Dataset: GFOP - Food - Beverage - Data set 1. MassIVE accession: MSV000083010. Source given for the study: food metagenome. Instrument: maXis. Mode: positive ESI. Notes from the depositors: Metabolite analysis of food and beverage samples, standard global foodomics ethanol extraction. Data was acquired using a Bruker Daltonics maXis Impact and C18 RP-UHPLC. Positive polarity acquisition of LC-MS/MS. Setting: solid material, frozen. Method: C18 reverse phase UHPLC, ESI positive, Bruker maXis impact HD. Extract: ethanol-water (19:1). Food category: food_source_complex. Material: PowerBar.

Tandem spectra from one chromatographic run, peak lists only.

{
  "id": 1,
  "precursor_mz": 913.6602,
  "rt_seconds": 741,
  "mzs": [309.285,910.658,913.660],
  "intensities": [3,3,100]
}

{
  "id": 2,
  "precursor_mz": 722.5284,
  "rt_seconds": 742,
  "mzs": [599.526,621.504,622.524,719.478,719.841,720.494,722.531],
  "intensities": [15,12,7,12,7,12,100]
}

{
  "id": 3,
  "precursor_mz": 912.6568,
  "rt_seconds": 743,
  "mzs": [309.290,909.649,910.184,912.656],
  "intensities": [4,3,4,100]
}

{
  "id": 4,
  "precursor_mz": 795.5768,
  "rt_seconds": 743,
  "mzs": [184.079,195.008,513.365,793.621,795.581],
  "intensities": [92,5,4,27,100]
}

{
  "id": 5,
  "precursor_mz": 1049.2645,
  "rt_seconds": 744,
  "mzs": [283.273,311.301,1045.254,1045.759,1046.251,1046.756,1047.250,1047.752,1049.260],
  "intensities": [8,4,4,4,4,4,3,3,100]
}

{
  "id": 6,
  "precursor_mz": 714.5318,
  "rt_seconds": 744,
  "mzs": [239.246,261.230,304.268,313.283,335.265,573.507,574.513,575.506,599.524,621.505],
  "intensities": [5,4,4,4,4,100,41,7,3,6]
}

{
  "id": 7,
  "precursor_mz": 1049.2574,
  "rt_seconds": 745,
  "mzs": [283.271,284.266,311.298,1045.256,1045.764,1046.274,1046.750,1047.260,1049.262],
  "intensities": [9,4,5,7,5,5,6,5,100]
}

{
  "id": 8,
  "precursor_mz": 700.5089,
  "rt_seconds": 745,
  "mzs": [184.080,237.151,467.425,475.354,495.453,503.386,504.385,599.525,600.518,700.514],
  "intensities": [7,17,7,17,9,12,6,10,7,100]
}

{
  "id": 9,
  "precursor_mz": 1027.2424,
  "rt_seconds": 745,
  "mzs": [283.275,311.303,1023.227,1023.746,1024.234,1024.757,1025.233,1025.728,1027.247],
  "intensities": [9,5,8,7,4,4,4,3,100]
}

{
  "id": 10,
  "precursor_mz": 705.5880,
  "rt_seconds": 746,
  "mzs": [211.213,237.150,285.254,427.356,449.336,450.346,455.388,475.358,477.365,495.462,503.389,505.394,702.021,702.528,703.573,705.588],
  "intensities": [3,5,3,3,4,4,3,2,7,3,3,4,6,2,30,100]
}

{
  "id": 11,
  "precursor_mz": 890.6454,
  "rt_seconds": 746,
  "mzs": [889.157,889.639,889.698,890.641,891.144],
  "intensities": [3,2,6,99,100]
}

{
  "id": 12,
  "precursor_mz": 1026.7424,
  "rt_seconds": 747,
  "mzs": [283.270,311.302,1022.740,1023.228,1023.729,1024.237,1024.745,1025.238,1026.747],
  "intensities": [14,9,19,15,24,15,11,8,100]
}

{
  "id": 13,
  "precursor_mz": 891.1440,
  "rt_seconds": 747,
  "mzs": [889.639,891.143],
  "intensities": [3,100]
}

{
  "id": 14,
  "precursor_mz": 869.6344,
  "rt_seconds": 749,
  "mzs": [867.653,869.631],
  "intensities": [4,100]
}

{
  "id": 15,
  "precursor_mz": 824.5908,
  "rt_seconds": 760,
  "mzs": [639.502,763.508,822.567,824.589],
  "intensities": [4,4,4,100]
}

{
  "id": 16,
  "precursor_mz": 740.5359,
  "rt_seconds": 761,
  "mzs": [95.087,123.118,263.241,306.284,337.279,599.515,600.518,601.521],
  "intensities": [4,4,9,7,6,100,46,10]
}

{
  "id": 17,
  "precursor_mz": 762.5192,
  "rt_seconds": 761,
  "mzs": [95.089,120.967,137.132,145.998,164.011,165.012,263.243,439.227,599.514,600.518,601.517,621.495,622.500,623.508,639.507,719.475,720.481,721.471,760.621,762.519],
  "intensities": [6,49,5,6,100,6,5,12,58,22,8,77,30,10,4,46,19,6,13,75]
}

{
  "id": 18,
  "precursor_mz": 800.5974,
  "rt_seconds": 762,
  "mzs": [146.984,184.075,185.077,597.503,619.479,620.492,743.475,800.597],
  "intensities": [4,100,6,3,6,4,6,14]
}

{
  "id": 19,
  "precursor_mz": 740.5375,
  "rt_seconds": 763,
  "mzs": [95.088,123.119,263.240,306.284,337.279,599.514,600.518,601.521],
  "intensities": [4,4,13,9,6,100,42,8]
}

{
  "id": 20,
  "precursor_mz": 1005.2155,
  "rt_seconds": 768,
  "mzs": [283.266,1001.696,1002.205,1002.695,1003.213,1005.212],
  "intensities": [7,8,5,6,5,100]
}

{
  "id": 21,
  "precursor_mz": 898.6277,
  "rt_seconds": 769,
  "mzs": [326.065,898.635],
  "intensities": [7,100]
}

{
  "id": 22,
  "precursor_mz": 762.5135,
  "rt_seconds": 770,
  "mzs": [120.966,146.000,164.009,165.007,263.235,439.226,440.226,457.238,498.387,599.512,600.512,601.511,621.491,622.493,623.493,639.505,719.472,720.472,721.476,760.616,762.515],
  "intensities": [37,7,100,4,7,15,4,7,4,57,29,4,85,34,8,7,51,24,4,8,88]
}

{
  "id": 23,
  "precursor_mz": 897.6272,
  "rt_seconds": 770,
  "mzs": [326.067,695.473,895.630,897.629],
  "intensities": [5,3,3,100]
}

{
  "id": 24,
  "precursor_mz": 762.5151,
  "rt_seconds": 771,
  "mzs": [95.086,120.967,145.999,164.009,263.235,439.225,457.232,599.511,600.514,601.510,621.491,622.493,623.498,639.499,640.504,719.467,720.473,721.474,760.611,762.514],
  "intensities": [4,34,5,100,4,11,5,54,19,3,71,29,9,5,4,39,22,6,6,75]
}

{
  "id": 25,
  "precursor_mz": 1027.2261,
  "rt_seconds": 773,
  "mzs": [283.265,284.271,1023.705,1023.778,1024.215,1024.711,1024.792,1025.700,1027.223],
  "intensities": [6,3,5,4,5,2,2,2,100]
}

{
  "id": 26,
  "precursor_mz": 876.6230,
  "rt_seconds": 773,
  "mzs": [575.508,576.515,874.636,876.623],
  "intensities": [22,6,3,100]
}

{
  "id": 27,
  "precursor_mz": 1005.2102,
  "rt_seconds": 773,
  "mzs": [283.266,284.270,311.298,1001.692,1002.204,1002.687,1003.205,1005.208],
  "intensities": [9,3,5,8,7,5,4,100]
}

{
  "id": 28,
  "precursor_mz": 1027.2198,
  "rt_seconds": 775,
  "mzs": [283.268,284.269,311.301,1023.216,1023.723,1024.211,1024.719,1024.767,1025.206,1027.224],
  "intensities": [9,2,3,2,5,6,4,6,2,100]
}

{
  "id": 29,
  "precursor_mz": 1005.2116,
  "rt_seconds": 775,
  "mzs": [283.268,311.293,1001.699,1002.182,1002.705,1003.686,1005.211],
  "intensities": [6,3,5,4,4,3,100]
}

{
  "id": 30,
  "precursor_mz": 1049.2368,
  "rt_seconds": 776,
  "mzs": [283.265,311.297,1045.237,1045.737,1046.234,1046.721,1046.766,1049.236],
  "intensities": [7,4,13,7,10,3,4,100]
}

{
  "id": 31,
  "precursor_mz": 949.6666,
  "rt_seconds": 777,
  "mzs": [947.690,949.669],
  "intensities": [12,100]
}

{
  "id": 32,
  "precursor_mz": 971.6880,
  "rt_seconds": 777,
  "mzs": [323.297,969.744,971.681],
  "intensities": [3,19,100]
}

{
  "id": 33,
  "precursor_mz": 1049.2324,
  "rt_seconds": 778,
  "mzs": [283.264,311.296,1045.232,1045.728,1046.222,1047.230,1049.234],
  "intensities": [7,7,11,20,10,3,100]
}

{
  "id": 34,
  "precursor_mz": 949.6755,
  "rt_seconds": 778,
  "mzs": [946.661,947.677,949.669],
  "intensities": [5,3,100]
}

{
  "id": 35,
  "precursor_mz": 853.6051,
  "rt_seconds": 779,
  "mzs": [309.283,853.599],
  "intensities": [4,100]
}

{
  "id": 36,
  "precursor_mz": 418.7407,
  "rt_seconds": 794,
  "mzs": [86.097,109.100,124.999,131.000,140.984,143.000,163.014,174.988,176.986,181.026,184.072,185.009,189.005,191.000,199.002,199.023,203.020,225.041,332.153,333.151,334.167,335.166],
  "intensities": [25,12,46,13,21,13,68,27,15,16,100,18,44,18,20,14,12,13,21,33,15,23]
}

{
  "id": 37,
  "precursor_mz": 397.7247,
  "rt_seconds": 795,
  "mzs": [95.085,109.101,115.960,146.972,170.913,188.923,195.945,208.928,211.937,213.955,215.958,226.939,231.964,244.948,283.111,331.136,333.152,334.169,335.166,336.169,351.159,353.175],
  "intensities": [15,15,20,12,26,43,25,24,14,40,11,71,10,14,12,15,31,12,100,16,10,21]
}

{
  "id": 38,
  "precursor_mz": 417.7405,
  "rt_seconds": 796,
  "mzs": [86.097,125.000,151.020,163.015,181.028,184.072,189.006,237.055,241.052,255.070,256.002,283.116,329.119,331.139,332.138,333.150,334.152,335.165,336.171,351.161,352.163,353.187],
  "intensities": [25,38,8,53,14,33,8,7,10,10,8,8,13,14,9,100,18,60,10,17,6,9]
}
